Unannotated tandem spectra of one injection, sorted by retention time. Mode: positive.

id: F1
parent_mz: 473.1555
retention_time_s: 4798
mzs: [94.9146, 103.0748, 104.9917, 116.9677, 139.1704, 147.0036, 172.1074, 195.0355, 205.9608, 217.0179, 237.0827, 296.9415, 305.0928, 354.8528, 361.1566, 370.0233, 382.2133, 417.2178, 439.3657]
intensities: [42, 122, 93, 112, 38, 45, 41, 1000, 46, 45, 505, 59, 57, 43, 337, 42, 39, 934, 37]

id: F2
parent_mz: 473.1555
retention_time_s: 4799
mzs: [175.0772, 195.0543, 229.1567, 237.0899, 269.2199, 287.0334, 327.3115, 331.1162, 335.2134, 341.2016, 363.2937, 369.2775, 385.3428, 388.1918, 389.1674, 390.9960, 397.3295, 399.3505, 412.3549, 413.3345, 415.0925, 416.0174, 417.3662, 429.1751, 437.4976, 454.4944, 455.4917, 456.4191]
intensities: [21, 63, 18, 1000, 18, 26, 18, 38, 17, 37, 30, 18, 21, 47, 34, 42, 20, 39, 33, 140, 146, 22, 668, 27, 42, 85, 223, 82]

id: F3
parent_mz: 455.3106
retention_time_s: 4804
mzs: [269.1830, 281.1649, 309.1127, 315.2546, 323.2510, 325.2118, 329.1684, 337.2439, 345.2923, 355.0780, 359.1068, 367.2311, 369.7528, 371.0465, 373.1224, 381.2890, 393.4494, 395.1959, 396.1779, 397.1406, 398.1934, 399.3194, 411.2521, 413.2853, 419.3974, 437.2832, 438.3300, 446.7475]
intensities: [66, 72, 91, 255, 111, 202, 133, 83, 64, 68, 137, 181, 204, 333, 302, 174, 64, 559, 130, 319, 92, 70, 83, 65, 102, 1000, 236, 146]

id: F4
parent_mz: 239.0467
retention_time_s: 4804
mzs: [116.9675, 117.9709, 120.9723, 134.9783, 135.9816, 138.0001, 138.1278, 138.9842, 139.1103, 156.0099, 161.9998, 164.1427, 179.0264, 179.0774, 179.1173, 180.0103, 180.9945, 182.1535, 195.0356, 196.0390, 196.1680, 197.0402, 207.9641, 221.2008, 222.1847]
intensities: [510, 233, 12, 37, 18, 437, 15, 23, 19, 31, 187, 12, 518, 17, 10, 28, 257, 109, 446, 1000, 30, 422, 11, 23, 39]

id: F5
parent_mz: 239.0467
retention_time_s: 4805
mzs: [81.0598, 97.1110, 115.0258, 123.1149, 124.1671, 133.0728, 138.1207, 151.0928, 164.1949, 169.1356, 175.2063, 177.1844, 179.0400, 180.2147, 181.0562, 182.1068, 193.2173, 194.9962, 196.0630, 197.0401, 197.8773, 203.1797, 211.2287, 220.2534, 221.1752, 222.2354]
intensities: [10, 12, 15, 11, 40, 65, 26, 13, 19, 10, 22, 29, 1000, 19, 66, 93, 44, 283, 577, 394, 10, 51, 22, 35, 359, 95]

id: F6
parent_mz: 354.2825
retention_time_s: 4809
mzs: [103.0029, 163.0457, 175.0539, 182.9995, 195.1428, 210.9601, 222.0431, 253.1714, 266.9386, 269.1031, 272.1391, 273.1824, 278.1946, 280.2320, 281.0827, 292.3497, 294.3506, 295.1726, 296.1639, 297.2227, 308.2378, 310.0273, 312.2731, 318.3199, 319.2999, 335.1076, 336.2519, 337.2495]
intensities: [1000, 19, 458, 15, 12, 13, 16, 11, 31, 17, 17, 10, 14, 14, 21, 21, 53, 14, 37, 18, 20, 14, 21, 25, 37, 14, 208, 296]

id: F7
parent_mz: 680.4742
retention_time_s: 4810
mzs: [311.2621, 323.3401, 469.2774, 479.4142, 514.1508, 519.2940, 524.5349, 559.1210, 564.5342, 568.4829, 575.5771, 592.3858, 595.2745, 596.0940, 598.4994, 608.4147, 619.7644, 620.5228, 621.3229, 622.3549, 623.3007, 624.5079, 637.9064, 644.6312, 645.7266, 662.5557, 663.4965, 664.2203]
intensities: [65, 54, 68, 63, 59, 50, 51, 68, 64, 83, 76, 84, 339, 179, 178, 137, 60, 340, 125, 353, 223, 207, 54, 121, 92, 1000, 544, 71]

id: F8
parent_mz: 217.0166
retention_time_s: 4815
mzs: [59.0603, 69.0678, 83.0738, 101.1094, 111.0463, 115.0467, 118.9682, 121.0691, 129.1107, 129.9001, 143.1579, 154.9145, 157.0139, 157.8550, 171.1433, 173.0239, 175.0354, 176.0196, 180.1339, 181.0260, 185.1382, 188.1826, 189.0148, 198.0738, 199.1687, 200.0934]
intensities: [78, 14, 13, 29, 13, 25, 11, 16, 37, 18, 23, 229, 1000, 76, 17, 454, 74, 30, 18, 36, 17, 14, 62, 56, 537, 39]

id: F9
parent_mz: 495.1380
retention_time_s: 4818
mzs: [109.1006, 217.0169, 259.0640, 383.1394, 435.2357, 439.2017]
intensities: [12, 15, 1000, 123, 11, 419]

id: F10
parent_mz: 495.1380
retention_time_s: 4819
mzs: [239.0767, 259.0725, 307.2802, 325.2692, 365.1131, 370.9670, 379.1104, 383.2198, 407.2728, 410.3267, 411.4105, 413.1765, 419.3704, 421.4138, 433.3257, 435.3820, 436.5016, 437.2520, 438.1823, 439.2681, 440.3373, 453.2460, 459.5191, 460.5289, 476.4947, 477.5785, 478.4888, 486.8686]
intensities: [13, 1000, 13, 16, 28, 13, 14, 54, 14, 19, 14, 65, 19, 15, 14, 108, 35, 64, 21, 754, 14, 28, 21, 14, 90, 257, 27, 21]

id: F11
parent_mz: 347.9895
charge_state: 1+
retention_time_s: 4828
mzs: [149.0791, 162.9621, 194.1292, 196.0972, 205.0005, 207.0239, 228.1487, 248.0304, 260.2269, 263.0984, 266.1223, 274.0759, 285.0394, 286.0974, 287.1122, 288.0899, 290.0746, 290.9480, 302.1836, 303.2261, 306.1957, 306.9367, 320.2473, 329.3336, 330.2470, 331.2225, 333.1267, 340.2558]
intensities: [72, 77, 144, 88, 214, 71, 79, 78, 174, 199, 97, 133, 107, 119, 89, 461, 530, 82, 121, 108, 117, 76, 83, 525, 1000, 403, 86, 117]

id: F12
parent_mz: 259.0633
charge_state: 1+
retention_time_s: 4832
mzs: [109.1009, 113.1122, 137.1029, 139.0577, 148.9293, 151.1813, 153.1664, 154.9921, 156.0907, 156.9839, 159.1876, 160.1957, 171.2086, 174.0585, 175.1231, 177.1373, 182.2043, 185.2122, 199.2122, 200.0121, 201.1299, 202.1347, 213.0949, 215.1793, 217.0555, 217.9853, 241.1754, 242.2535]
intensities: [26, 26, 37, 31, 25, 63, 33, 59, 30, 202, 90, 31, 79, 56, 106, 214, 28, 44, 235, 31, 99, 103, 171, 179, 1000, 41, 737, 296]

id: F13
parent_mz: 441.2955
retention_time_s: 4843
mzs: [139.1804, 185.0716, 251.1018, 253.1434, 259.0740, 269.2047, 295.2215, 309.1709, 311.2541, 315.1824, 339.2869, 353.3216, 356.1108, 357.0747, 359.0393, 360.0832, 367.3203, 381.2135, 382.1982, 383.2158, 384.1604, 385.3744, 397.0817, 398.1052, 399.2599, 405.3456, 423.3459, 424.3456]
intensities: [75, 98, 246, 167, 182, 112, 73, 234, 80, 228, 92, 270, 139, 165, 228, 78, 237, 856, 114, 293, 95, 135, 95, 67, 79, 227, 1000, 209]

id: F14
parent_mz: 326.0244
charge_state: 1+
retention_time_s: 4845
mzs: [98.9836, 123.0416, 133.0857, 137.0568, 141.9958, 153.0693, 162.9956, 163.0341, 174.9914, 183.0222, 197.0780, 207.9734, 215.0249, 223.9941, 224.9783, 229.1031, 233.0355, 245.1490, 249.9734, 253.1374, 263.9990, 266.0050, 266.9857, 267.0095, 267.9920]
intensities: [113, 12, 16, 18, 16, 28, 12, 19, 16, 15, 22, 13, 12, 304, 568, 17, 44, 15, 142, 12, 11, 131, 1000, 239, 67]

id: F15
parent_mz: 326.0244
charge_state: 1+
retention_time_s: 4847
mzs: [113.1018, 123.0700, 132.9887, 137.0372, 174.9832, 177.1486, 179.1532, 181.0617, 183.1064, 185.1296, 196.9994, 211.1091, 239.1660, 245.0943, 251.0115, 253.1689, 265.0626, 267.0026, 268.0357, 269.1269, 283.0819, 284.2700, 285.2519, 291.2456, 292.2544, 308.2668, 309.2405, 310.2917]
intensities: [19, 26, 37, 78, 44, 24, 16, 20, 55, 21, 93, 20, 61, 89, 282, 48, 29, 1000, 31, 39, 36, 23, 59, 26, 18, 40, 254, 63]

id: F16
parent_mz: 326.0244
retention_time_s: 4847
mzs: [222.9938, 223.9774, 224.9782, 248.9724, 265.0040, 266.0051, 266.9885]
intensities: [23, 46, 181, 15, 31, 464, 1000]

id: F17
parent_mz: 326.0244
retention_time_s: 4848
mzs: [122.9990, 137.0333, 179.0696, 181.0425, 181.9880, 183.0591, 193.1035, 194.1869, 233.2723, 237.1469, 244.0433, 251.1942, 252.2354, 263.1505, 265.2069, 266.0562, 267.0802, 268.1149, 269.1269, 279.1153, 281.1737, 283.2368, 284.0897, 289.3288, 291.2826, 307.2036, 308.1633, 309.1239]
intensities: [36, 23, 22, 35, 31, 31, 42, 48, 20, 29, 24, 24, 36, 33, 124, 1000, 353, 45, 24, 27, 21, 29, 47, 54, 24, 181, 463, 132]

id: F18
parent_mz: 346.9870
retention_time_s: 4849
mzs: [104.9917, 123.0803, 164.8204, 164.9544, 184.9862, 207.9699, 234.0331, 285.1852, 286.9799, 288.9475]
intensities: [1000, 299, 203, 236, 316, 245, 231, 249, 462, 185]

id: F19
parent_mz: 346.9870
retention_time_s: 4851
mzs: [133.1181, 149.1116, 151.0260, 161.0685, 165.1163, 174.9716, 183.1560, 186.9807, 193.1812, 239.1681, 257.2900, 259.2391, 265.1191, 273.1853, 283.2693, 286.2501, 287.2401, 289.2287, 290.2595, 293.0822, 301.3122, 303.3658, 304.2869, 305.2630, 311.3720, 328.3321, 329.2864, 330.2920]
intensities: [58, 59, 108, 111, 90, 58, 62, 329, 82, 87, 87, 103, 116, 95, 153, 105, 340, 224, 76, 86, 137, 139, 137, 143, 265, 131, 1000, 108]

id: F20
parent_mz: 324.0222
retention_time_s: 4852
mzs: [164.1070, 170.1796, 179.0966, 180.0681, 181.2000, 185.1099, 187.0986, 206.1576, 209.1546, 212.1116, 220.2286, 235.2212, 237.1093, 238.8581, 263.2419, 264.1768, 265.0574, 266.0864, 267.2548, 278.0436, 281.1118, 282.1668, 287.3512, 295.2919, 296.2720, 305.2289, 306.2495, 307.2944]
intensities: [53, 53, 114, 140, 65, 71, 57, 55, 60, 53, 53, 105, 55, 132, 188, 752, 634, 215, 76, 76, 88, 198, 108, 86, 69, 632, 1000, 380]

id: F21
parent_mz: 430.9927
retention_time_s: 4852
mzs: [97.0106, 98.9836, 104.9918, 108.1264, 109.0943, 128.0299, 138.0841, 184.9856, 185.8410, 205.9546, 208.9525, 210.9494, 265.7277, 269.1478, 276.1897, 311.2932, 312.2965, 320.9167, 343.0166, 349.8203, 361.0263]
intensities: [24, 1000, 519, 33, 34, 31, 28, 34, 31, 30, 392, 137, 27, 27, 26, 304, 67, 75, 62, 31, 39]

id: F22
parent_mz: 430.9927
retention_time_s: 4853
mzs: [104.9802, 208.8928, 210.8898, 237.0882, 259.1484, 275.1862, 303.2605, 311.3795, 315.2535, 318.1653, 318.9297, 320.8879, 342.1220, 343.1557, 346.1569, 349.0690, 357.2462, 370.4426, 371.2669, 372.3843, 373.1659, 375.3913, 389.1192, 395.3364, 412.3224, 413.3090, 414.3456, 422.3896]
intensities: [274, 138, 71, 366, 105, 67, 72, 659, 80, 78, 453, 977, 76, 231, 134, 464, 100, 94, 423, 71, 298, 91, 130, 110, 341, 1000, 143, 163]

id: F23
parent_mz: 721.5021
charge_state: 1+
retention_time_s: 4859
mzs: [184.0281, 457.2128, 492.3657, 511.3520, 591.5392, 595.6727, 597.5550, 633.6491, 636.4580, 637.3085, 639.2077, 640.3582, 647.5269, 658.9079, 661.3753, 662.5563, 663.4426, 664.2676, 665.5414, 677.3574, 679.5608, 685.6823, 686.6653, 689.5475, 702.8155, 703.6476, 704.6235, 705.5266]
intensities: [294, 87, 90, 88, 106, 92, 179, 87, 210, 177, 222, 94, 129, 89, 1000, 182, 406, 132, 101, 105, 134, 247, 341, 111, 141, 942, 351, 90]

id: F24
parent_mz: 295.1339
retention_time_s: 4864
mzs: [99.0692, 123.0423, 139.0883, 149.1827, 159.1862, 169.1321, 177.0668, 179.1004, 181.0661, 189.1309, 191.1443, 207.2158, 209.1728, 213.0092, 219.1913, 221.2264, 223.1481, 231.1043, 235.0518, 237.0843, 238.1999, 239.2325, 249.2675, 251.1853, 253.2470, 267.3022, 277.1879, 278.2849]
intensities: [37, 58, 32, 36, 41, 43, 68, 191, 32, 37, 32, 78, 53, 48, 31, 48, 40, 40, 234, 394, 43, 58, 55, 40, 122, 52, 1000, 142]

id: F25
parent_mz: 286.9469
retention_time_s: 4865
mzs: [104.9918, 160.9755, 177.0669, 189.1653, 190.1966, 204.9561, 205.0428, 222.9674, 224.9651, 227.0376]
intensities: [1000, 26, 124, 10, 11, 32, 33, 22, 20, 17]

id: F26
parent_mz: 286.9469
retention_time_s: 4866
mzs: [104.9226, 112.9955, 129.0085, 137.0692, 155.0366, 173.0972, 175.0662, 177.0825, 184.9148, 188.0159, 194.1825, 204.9943, 213.1014, 225.0597, 226.2019, 227.1799, 228.0899, 228.9553, 242.1445, 243.0951, 243.9754, 245.0820, 251.2612, 258.2761, 268.2927, 269.2068, 270.2242, 271.0881]
intensities: [1000, 37, 41, 29, 41, 29, 54, 227, 62, 50, 40, 231, 132, 53, 63, 222, 41, 280, 67, 75, 83, 181, 29, 51, 157, 483, 177, 32]

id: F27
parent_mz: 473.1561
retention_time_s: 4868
mzs: [102.9926, 103.0745, 104.9916, 116.9674, 123.0406, 135.1166, 170.0339, 181.0820, 195.0354, 195.0981, 237.0824, 239.0866, 244.9068, 267.1149, 296.9411, 305.0928, 361.1555, 417.2171]
intensities: [36, 94, 61, 170, 49, 43, 38, 75, 1000, 47, 231, 37, 34, 39, 99, 139, 523, 614]

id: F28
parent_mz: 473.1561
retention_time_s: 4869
mzs: [195.0086, 229.0067, 233.2750, 235.9428, 237.0672, 291.0143, 311.2724, 341.3195, 369.3357, 384.3781, 385.2961, 386.3280, 388.2477, 389.1332, 391.0558, 399.3279, 411.4422, 413.2572, 414.4252, 415.2542, 417.2856, 427.3550, 428.3828, 429.3128, 431.3399, 437.3590, 455.3913, 456.3460]
intensities: [90, 23, 22, 29, 1000, 42, 36, 27, 21, 21, 74, 22, 88, 37, 65, 47, 31, 178, 34, 183, 740, 24, 25, 34, 26, 22, 260, 57]

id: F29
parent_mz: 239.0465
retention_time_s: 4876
mzs: [116.9675, 117.9709, 120.9727, 124.1116, 134.9781, 135.9821, 138.0001, 138.1279, 138.9839, 152.8902, 156.0109, 161.9998, 164.1426, 179.0265, 179.0770, 179.1535, 180.0098, 180.9944, 182.1531, 195.0356, 196.0390, 196.1692, 197.0400, 221.1992, 222.1849]
intensities: [393, 166, 10, 14, 29, 17, 284, 15, 16, 10, 14, 153, 16, 460, 11, 12, 17, 191, 79, 419, 1000, 28, 432, 18, 35]

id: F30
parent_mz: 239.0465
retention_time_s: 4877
mzs: [97.0745, 111.1388, 123.0810, 124.9594, 133.0575, 137.1014, 138.0199, 155.0733, 163.0920, 164.1293, 165.1005, 177.0956, 178.1096, 178.9626, 180.0966, 180.9879, 182.1675, 183.1779, 192.1394, 193.1471, 194.9961, 196.0242, 196.9924, 203.1805, 211.1511, 220.0284, 221.1082, 222.1165]
intensities: [13, 14, 20, 19, 93, 24, 30, 13, 21, 31, 28, 49, 42, 1000, 19, 76, 153, 14, 11, 56, 289, 689, 458, 41, 26, 35, 572, 91]

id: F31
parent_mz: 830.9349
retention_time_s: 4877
mzs: [124.9994, 184.0728, 830.9388]
intensities: [6, 216, 1000]

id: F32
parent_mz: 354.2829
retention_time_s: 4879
mzs: [102.9841, 175.1000, 182.0575, 193.1726, 207.1337, 209.0222, 229.1037, 258.1905, 266.2304, 267.1045, 269.0715, 269.9828, 272.1445, 278.2611, 292.2823, 294.2579, 295.1232, 296.2951, 297.2311, 308.3688, 310.1745, 312.1553, 318.3695, 319.3911, 320.3800, 334.8295, 336.2729, 337.3172]
intensities: [1000, 508, 22, 12, 11, 22, 11, 12, 24, 14, 12, 11, 17, 12, 17, 50, 39, 35, 24, 11, 20, 27, 23, 24, 11, 14, 231, 362]

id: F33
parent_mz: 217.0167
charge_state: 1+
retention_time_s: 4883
mzs: [58.9698, 69.0058, 99.0019, 111.0229, 114.1079, 115.0447, 125.0022, 135.0020, 140.0817, 141.0407, 143.1015, 155.1139, 156.0821, 157.0433, 157.9405, 161.1784, 171.0522, 173.0168, 174.1093, 175.0500, 176.1605, 179.0031, 180.9991, 182.2104, 189.1402, 198.0430, 199.0760, 200.2080]
intensities: [113, 25, 14, 12, 35, 80, 25, 46, 11, 11, 46, 249, 20, 1000, 89, 21, 59, 429, 21, 104, 28, 12, 11, 13, 31, 27, 469, 42]

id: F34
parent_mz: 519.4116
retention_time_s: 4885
mzs: [201.0452, 283.3319, 313.2188, 349.3456, 369.4573, 387.3278, 401.3871, 417.4573, 431.3432, 433.9916, 435.0726, 437.2999, 445.4561, 459.3023, 460.1951, 461.2814, 462.3422, 463.4435, 473.4961, 475.3732, 477.3687, 483.5804, 484.5522, 485.4209, 487.3098, 497.3586, 501.4525, 502.2934]
intensities: [44, 52, 60, 48, 63, 71, 45, 44, 83, 137, 82, 107, 134, 434, 99, 285, 44, 60, 65, 69, 50, 158, 54, 51, 45, 48, 1000, 220]

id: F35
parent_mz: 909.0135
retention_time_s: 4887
mzs: [146.9816, 184.0727, 213.1176, 261.0346, 282.1947, 282.2168, 283.0161, 377.2378, 401.0040, 438.2946, 455.4429, 603.5211, 607.5485, 625.5223, 627.5302, 674.9458, 725.6816, 727.1249, 849.6635, 850.9547]
intensities: [136, 1000, 58, 57, 57, 57, 111, 54, 74, 59, 59, 80, 146, 78, 160, 227, 98, 64, 451, 198]

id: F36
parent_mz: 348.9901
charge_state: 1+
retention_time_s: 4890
mzs: [123.0715, 138.9790, 186.9878, 193.1279, 195.1174, 201.1725, 220.1779, 221.1823, 237.1924, 243.1964, 247.0515, 249.1198, 261.1482, 265.2357, 266.9357, 277.2711, 285.0134, 289.2743, 290.2121, 291.1104, 305.1271, 306.1921, 307.3016, 313.0862, 320.2275, 327.1875, 331.2445, 340.4226]
intensities: [71, 55, 199, 130, 68, 68, 48, 49, 61, 56, 106, 47, 91, 55, 327, 128, 46, 294, 111, 194, 92, 62, 133, 151, 50, 61, 1000, 72]

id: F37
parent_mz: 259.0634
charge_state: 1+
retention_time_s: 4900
mzs: [75.9813, 103.0797, 141.0558, 153.1656, 156.8865, 159.1599, 163.0793, 167.0331, 168.9971, 173.0267, 174.0051, 175.0450, 177.1044, 198.0844, 199.0738, 200.1905, 201.1758, 203.1320, 213.1450, 215.2125, 216.1098, 216.9622, 229.9392, 231.1822, 240.0842, 241.0950, 242.0984, 245.1786]
intensities: [30, 28, 35, 33, 401, 41, 47, 54, 41, 35, 64, 60, 162, 81, 311, 31, 150, 91, 65, 133, 65, 1000, 30, 69, 210, 917, 180, 27]

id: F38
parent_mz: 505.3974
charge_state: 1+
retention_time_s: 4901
mzs: [319.2794, 333.2993, 347.3587, 349.2612, 356.4333, 377.4120, 387.2460, 403.3116, 417.4065, 420.2745, 423.2030, 424.0967, 429.4398, 443.3527, 445.2863, 446.2874, 447.2972, 448.2500, 459.5010, 461.3729, 462.3260, 463.3859, 469.4456, 470.4165, 487.4456, 488.4224, 496.7436, 497.4345]
intensities: [59, 58, 62, 71, 56, 55, 79, 71, 98, 141, 139, 56, 58, 74, 430, 175, 308, 82, 90, 118, 69, 110, 141, 72, 1000, 290, 194, 98]

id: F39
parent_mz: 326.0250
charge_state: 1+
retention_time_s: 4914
mzs: [98.9837, 133.0857, 137.0568, 153.0695, 163.0338, 174.9916, 183.0226, 197.0780, 207.9764, 223.9942, 224.9784, 229.1009, 233.0360, 249.9736, 251.0474, 253.1420, 266.0049, 266.9861, 267.0107, 267.9615, 267.9927, 269.1368]
intensities: [139, 18, 12, 15, 19, 23, 24, 22, 10, 263, 514, 16, 40, 121, 18, 13, 131, 1000, 189, 14, 85, 11]

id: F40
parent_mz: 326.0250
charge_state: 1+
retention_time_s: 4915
mzs: [123.0632, 125.0468, 133.0005, 136.9762, 155.1900, 162.9851, 163.9929, 174.9499, 177.1669, 183.0927, 197.1471, 205.1260, 245.1577, 250.9992, 251.9413, 253.1524, 263.3281, 264.2501, 266.1971, 267.0466, 268.0813, 269.1325, 281.2205, 283.2440, 285.1296, 291.2270, 309.2386, 310.2597]
intensities: [31, 19, 55, 34, 20, 19, 23, 51, 18, 55, 91, 23, 102, 309, 17, 62, 22, 27, 74, 1000, 34, 49, 27, 19, 52, 36, 178, 49]

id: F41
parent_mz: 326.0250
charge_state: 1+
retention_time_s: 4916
mzs: [222.9931, 223.9776, 224.9781, 248.9727, 265.0042, 266.0052, 266.9885]
intensities: [40, 77, 338, 15, 23, 418, 1000]

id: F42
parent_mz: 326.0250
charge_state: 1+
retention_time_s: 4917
mzs: [111.0723, 138.0435, 151.9016, 181.1414, 182.0553, 224.0254, 237.1415, 241.2156, 244.0986, 248.2391, 251.2516, 252.2281, 263.1687, 264.8281, 266.0067, 267.0294, 268.0691, 280.2574, 282.2864, 283.2511, 284.2577, 290.2944, 291.1881, 294.2139, 297.3258, 307.3003, 308.2435, 309.2862]
intensities: [20, 26, 34, 45, 18, 21, 38, 28, 22, 26, 58, 18, 36, 121, 1000, 305, 72, 21, 17, 59, 106, 41, 44, 29, 19, 292, 341, 145]

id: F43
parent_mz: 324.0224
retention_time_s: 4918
mzs: [179.0267, 222.9759, 238.9995, 264.0026, 264.9863]
intensities: [21, 182, 45, 444, 1000]

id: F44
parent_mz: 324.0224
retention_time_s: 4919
mzs: [123.1308, 166.1729, 178.8491, 180.0250, 181.0474, 209.1201, 235.1252, 236.0312, 238.8643, 252.1202, 261.2303, 263.3233, 263.9840, 265.0022, 266.1177, 267.0506, 268.2102, 277.2653, 278.2129, 279.1815, 281.1631, 282.1740, 287.1704, 288.3317, 289.2944, 305.2267, 306.2005, 307.2144]
intensities: [51, 40, 193, 76, 75, 67, 129, 57, 96, 43, 66, 201, 740, 408, 160, 91, 87, 70, 66, 48, 126, 141, 96, 81, 57, 495, 1000, 256]

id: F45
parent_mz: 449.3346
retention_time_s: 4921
mzs: [99.1339, 100.1380, 141.0350, 142.1474, 179.0736, 288.7074, 290.1731, 291.1725, 293.3026, 308.3698, 309.2470, 319.3935, 321.3087, 346.7619, 361.3839, 365.1330, 367.2083, 389.3190, 390.3973, 391.2294, 403.3706, 405.4409, 407.3158, 413.3442, 421.4225, 431.3521, 432.3824, 433.2583]
intensities: [91, 72, 330, 199, 82, 64, 284, 241, 64, 111, 163, 69, 64, 77, 109, 68, 140, 349, 114, 201, 83, 145, 155, 147, 69, 1000, 134, 67]

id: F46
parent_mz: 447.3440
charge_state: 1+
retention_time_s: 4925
mzs: [83.1085, 85.0319, 99.0433, 141.0337, 148.9344, 167.0384, 287.3496, 289.1050, 307.1595, 387.0777, 389.2960, 429.3232, 430.1990, 431.1885]
intensities: [23, 244, 188, 792, 86, 15, 23, 1000, 362, 25, 31, 64, 25, 30]

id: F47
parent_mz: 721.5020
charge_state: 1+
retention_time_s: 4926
mzs: [124.0118, 135.0777, 146.9819, 184.0725, 185.0774, 298.2727, 379.3505, 383.6513, 400.9956, 614.1068]
intensities: [45, 46, 49, 1000, 91, 50, 46, 50, 102, 51]

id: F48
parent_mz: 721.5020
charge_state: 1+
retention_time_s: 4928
mzs: [183.9737, 520.5524, 527.5911, 538.7438, 549.4475, 574.6235, 575.5292, 580.6451, 597.5363, 603.4055, 633.2272, 636.3122, 637.3074, 639.1553, 645.4693, 647.3956, 660.4135, 661.5096, 662.6315, 663.5559, 664.4576, 677.5428, 678.2791, 679.5353, 685.5501, 686.7048, 703.4915, 704.5786]
intensities: [309, 68, 70, 87, 97, 119, 111, 90, 141, 76, 108, 149, 197, 165, 83, 187, 251, 628, 175, 223, 92, 69, 91, 88, 122, 68, 1000, 258]

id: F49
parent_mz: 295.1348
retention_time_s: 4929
mzs: [95.1261, 121.1010, 138.0002, 162.0004, 178.9734, 179.0265, 181.0832, 207.0986, 235.1285, 237.0571, 237.1088, 250.9791, 262.8909, 272.1699, 274.7691, 277.1361, 277.2116, 287.8417]
intensities: [167, 164, 569, 270, 351, 1000, 171, 402, 243, 339, 198, 146, 171, 160, 129, 355, 526, 138]

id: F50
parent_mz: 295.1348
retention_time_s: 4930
mzs: [111.0355, 121.0857, 123.0192, 124.9951, 135.1134, 137.0247, 139.0778, 157.0722, 159.0308, 167.0359, 177.1633, 178.9621, 181.1560, 191.0651, 207.1625, 221.0959, 234.0714, 235.1050, 237.1265, 238.2056, 239.1505, 249.1130, 252.1460, 253.1292, 259.1806, 267.2899, 277.1750, 278.0641]
intensities: [38, 29, 121, 33, 38, 87, 43, 48, 35, 39, 31, 130, 49, 34, 68, 37, 32, 188, 320, 31, 29, 138, 30, 88, 93, 33, 1000, 98]

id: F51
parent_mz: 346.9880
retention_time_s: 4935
mzs: [121.0501, 161.0327, 187.0142, 204.7588, 219.1201, 221.1324, 255.1227, 259.0650, 261.9572, 265.0435, 269.2563, 273.0616, 283.2935, 287.1257, 289.1638, 290.2970, 291.1773, 301.3579, 302.3264, 303.1586, 304.2396, 305.0278, 311.1517, 319.2900, 328.3762, 329.2174, 330.1564, 338.6710]
intensities: [167, 79, 239, 83, 88, 83, 67, 207, 122, 154, 105, 114, 74, 498, 404, 65, 141, 186, 70, 88, 78, 287, 110, 88, 73, 1000, 232, 89]

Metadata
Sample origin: Homo sapiens
Mass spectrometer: LTQ Orbitrap Velos
Preparation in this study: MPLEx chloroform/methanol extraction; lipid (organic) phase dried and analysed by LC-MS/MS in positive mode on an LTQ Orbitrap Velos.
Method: lipidomics, positive mode
Time: 3 hours
Material: Calu-3 2B4 cells
Treatment: MERS-CoV delta16 mutant infection
Title: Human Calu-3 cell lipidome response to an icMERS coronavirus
